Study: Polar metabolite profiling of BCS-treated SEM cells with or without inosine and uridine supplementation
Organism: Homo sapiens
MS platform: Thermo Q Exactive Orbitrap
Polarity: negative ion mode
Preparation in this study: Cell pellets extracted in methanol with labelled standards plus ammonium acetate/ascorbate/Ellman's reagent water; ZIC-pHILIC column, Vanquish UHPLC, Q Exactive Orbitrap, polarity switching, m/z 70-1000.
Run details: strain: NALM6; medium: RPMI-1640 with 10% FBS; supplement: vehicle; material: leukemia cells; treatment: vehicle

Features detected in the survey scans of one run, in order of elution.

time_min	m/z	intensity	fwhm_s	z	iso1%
10.73	449.038	1.3e5	26	-	-
10.73	395.064	1.3e5	14	-	-
10.73	295.031	1.2e5	16	-	-
10.73	231.051	9.7e4	14	-	-
10.73	537.054	8.0e4	20	-	-
10.73	82.030	7.6e4	35	-	-
10.73	212.975	6.7e4	12	-	-
10.73	183.031	6.6e4	9	-	-
10.73	121.042	6.3e4	9	-	-
10.75	265.056	4.4e5	13	-	-
10.75	293.050	2.8e5	28	-	-
10.75	541.085	2.7e5	23	1	22
10.75	578.960	2.7e5	23	-	-
10.75	131.036	1.8e5	66	-	-
10.75	249.062	1.3e5	13	-	-
10.75	402.011	1.2e5	29	-	-
10.75	522.078	1.2e5	53	-	-
10.75	288.975	1.1e5	36	-	-
10.75	460.901	1.0e5	15	-	-
10.75	131.000	1.0e5	21	-	-
10.75	102.020	8.8e4	14	-	-
10.75	168.014	8.6e4	66	-	-
10.75	387.015	7.8e4	7	-	-
10.75	131.025	6.1e4	8	-	-
10.77	96.960	5.8e5	22	-	-
10.77	365.035	3.9e5	20	-	-
10.77	239.004	3.3e5	39	-	-
10.77	525.053	2.6e5	15	-	-
10.77	96.977	1.9e5	53	-	-
10.77	261.948	1.9e5	22	-	-
10.77	343.031	1.7e5	16	-	-
10.77	115.078	9.8e4	35	-	-
10.77	524.078	9.7e4	18	-	-
10.77	155.019	9.1e4	14	-	-
10.77	118.006	8.7e4	22	-	-
10.77	135.049	8.6e4	11	-	-
10.77	129.023	8.5e4	12	-	-
10.77	195.031	6.4e4	9	-	-
10.79	404.028	1.9e5	25	-	-
10.79	410.960	1.5e5	90	-	-
10.79	421.042	1.4e5	23	-	-
10.79	313.020	1.2e5	20	-	-
10.79	201.005	1.2e5	15	-	-
10.79	238.008	8.8e4	32	-	-
10.79	377.015	7.2e4	11	-	-
10.81	334.046	1.7e6	18	-	-
10.81	477.069	2.1e5	19	-	-
10.81	395.027	2.0e5	15	-	-
10.81	494.047	1.6e5	16	-	-
10.81	181.015	9.7e4	14	-	-
10.81	171.104	7.6e4	9	-	-
10.81	124.005	5.9e4	7	-	-
10.83	129.057	1.0e5	13	-	-
10.83	452.992	9.3e4	5	-	-
10.83	162.021	7.4e4	31	-	-
10.83	579.962	7.3e4	12	-	-
10.85	127.005	1.5e6	15	-	-
10.85	96.960	7.2e5	5	-	-
10.85	285.025	3.7e5	19	-	-
10.85	440.998	2.9e5	14	-	-
10.85	168.982	1.7e5	12	-	-
10.85	254.979	1.6e5	19	-	-
10.85	128.000	1.4e5	69	-	-
10.85	241.036	1.0e5	12	-	-
10.85	100.012	9.9e4	29	-	-
10.85	441.069	9.5e4	20	-	-
10.85	273.025	6.5e4	11	-	-
10.85	481.065	5.8e4	6	-	-
10.87	426.070	1.4e6	36	1	14
10.87	483.043	1.1e6	13	1	18
10.87	87.009	1.1e6	13	-	-
10.87	495.043	5.1e5	14	-	-
10.87	523.074	3.6e5	56	-	-
10.87	744.086	3.3e5	15	1	26
10.87	439.034	3.2e5	11	-	-
10.87	337.022	2.0e5	13	-	-
10.87	392.053	1.3e5	32	-	-
10.87	291.053	1.1e5	19	-	-
10.87	85.004	9.6e4	43	-	-
10.87	178.016	8.1e4	25	-	-
10.87	454.092	8.1e4	25	-	-
10.87	326.964	7.9e4	21	-	-
10.89	312.008	3.1e5	25	-	-
10.89	371.539	3.0e5	13	2	30
10.89	482.047	3.0e5	13	-	-
10.89	421.007	1.3e5	32	-	-
10.89	248.973	1.3e5	40	-	-
10.89	479.048	1.1e5	9	-	-
10.89	326.188	9.8e4	51	-	-
10.89	929.304	8.3e4	12	-	-
10.89	136.005	8.2e4	18	-	-
10.89	113.037	7.7e4	11	-	-
10.89	305.986	7.0e4	14	-	-
10.91	279.036	1.2e6	14	1	11
10.91	409.099	7.0e5	22	1	21
10.91	485.060	3.6e5	9	1	21
10.91	193.036	2.5e5	15	-	-
10.91	396.970	1.9e5	19	-	-
10.91	417.052	1.8e5	9	-	-
10.91	497.059	1.6e5	9	-	-
